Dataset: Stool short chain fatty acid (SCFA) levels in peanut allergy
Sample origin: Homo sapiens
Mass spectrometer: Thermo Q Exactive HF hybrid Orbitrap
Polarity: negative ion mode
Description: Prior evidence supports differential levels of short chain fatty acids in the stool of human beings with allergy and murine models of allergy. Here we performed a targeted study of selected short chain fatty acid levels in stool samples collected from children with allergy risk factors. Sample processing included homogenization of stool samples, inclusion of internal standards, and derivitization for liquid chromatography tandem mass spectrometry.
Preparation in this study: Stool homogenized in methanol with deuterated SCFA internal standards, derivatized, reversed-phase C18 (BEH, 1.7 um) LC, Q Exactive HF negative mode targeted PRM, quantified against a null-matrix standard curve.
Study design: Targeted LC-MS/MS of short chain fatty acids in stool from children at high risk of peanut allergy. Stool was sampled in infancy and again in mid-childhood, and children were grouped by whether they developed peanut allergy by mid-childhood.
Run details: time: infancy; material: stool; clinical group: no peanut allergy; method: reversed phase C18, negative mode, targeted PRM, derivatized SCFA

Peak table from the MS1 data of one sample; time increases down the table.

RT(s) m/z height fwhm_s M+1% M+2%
396 250.083 5.3e3 2 - -
396 468.897 6.6e3 6 - -
396 182.921 5.9e3 3 - -
396 268.921 4.9e3 2 - -
396 273.098 4.8e3 9 - -
396 384.894 4.8e3 5 - -
397 352.873 5.9e3 11 - -
397 156.066 5.2e3 21 - -
397 160.914 9.1e3 10 - -
397 191.931 6.3e3 4 - -
397 196.885 5.1e3 6 - -
397 195.066 2.5e4 3 - -
397 424.818 5.6e3 8 - -
397 360.858 5.4e3 4 - -
397 329.839 5.4e3 3 - -
397 345.902 5.2e3 16 - -
397 168.919 5.1e3 4 - -
397 181.931 5.0e3 9 - -
398 180.813 6.8e3 4 - -
398 204.956 5.2e3 11 - -
398 180.812 7.6e3 16 - -
398 171.831 7.1e3 3 - -
398 271.065 5.4e3 11 - -
398 405.103 4.8e3 2 - -
398 373.092 6.9e3 3 - -
398 301.079 5.3e3 2 - -
398 234.934 5.3e3 6 - -
398 301.918 1.5e4 64 - -
398 400.111 8.3e3 3 - -
398 210.983 7.4e3 65 - -
398 365.889 7.3e3 5 - -
398 185.042 7.2e3 43 - -
398 269.085 6.4e3 10 - -
398 296.948 5.4e3 9 - -
398 161.893 4.9e3 5 - -
399 238.890 5.8e3 8 - -
399 301.129 5.2e3 3 - -
399 219.862 5.1e3 6 - -
399 212.020 1.6e4 45 - -
399 171.831 6.7e3 6 - -
399 433.837 5.4e3 10 - -
399 227.053 4.9e3 9 - -
400 417.925 6.1e3 16 - -
400 199.097 1.4e4 52 - -
400 350.063 6.4e3 3 - -
400 211.046 5.6e3 2 - -
400 193.926 4.8e3 3 - -
401 445.190 1.1e4 2 - -
401 309.963 6.9e3 2 - -
401 252.099 8.9e3 4 - -
401 163.039 5.3e3 12 - -
401 182.921 4.8e3 2 - -
401 364.878 7.4e3 48 - -
402 348.084 1.1e4 3 - -
402 370.066 7.1e3 2 - -
402 291.875 5.6e3 11 - -
402 236.936 5.6e3 5 - -
402 158.892 4.9e3 9 - -
402 309.857 6.6e3 39 - -
402 180.812 5.0e3 3 - -
402 360.239 5.8e3 6 - -
402 191.930 5.0e3 5 - -
403 376.904 8.0e3 65 - -
403 345.902 6.6e3 4 - -
403 469.913 6.1e3 14 - -
403 234.052 1.4e4 3 - -
405 238.047 1.4e4 5 - -
405 427.152 8.4e3 2 - -
405 173.045 5.8e3 3 - -
405 208.960 5.1e3 15 - -
405 244.897 4.9e3 4 - -
405 249.032 7.8e3 3 - -
405 202.960 5.8e3 9 - -
405 226.900 5.6e3 7 - -
405 373.905 5.4e3 6 - -
405 207.877 5.2e3 11 - -
405 364.157 5.1e3 2 - -
405 315.091 1.1e4 17 - -
405 202.918 5.9e3 14 - -
405 191.931 5.5e3 8 - -
406 259.014 6.3e3 13 - -
406 273.923 5.5e3 12 - -
406 468.897 5.2e3 3 - -
406 171.831 6.8e3 4 - -
406 216.013 6.7e3 3 - -
406 454.158 2.3e4 3 - -
406 174.997 1.3e4 3 - -
406 235.991 8.0e3 3 - -
406 181.016 8.0e3 3 - -
406 471.148 6.9e3 2 - -
406 384.894 5.5e3 4 - -
407 180.923 7.2e3 9 - -
407 245.067 9.3e3 3 - -
407 159.886 4.9e3 9 - -
407 264.063 9.1e3 3 - -
407 309.050 7.7e3 2 - -
407 296.089 6.8e3 2 - -
407 208.036 6.7e3 3 - -
407 391.897 6.0e3 36 - -
407 182.921 5.3e3 6 - -
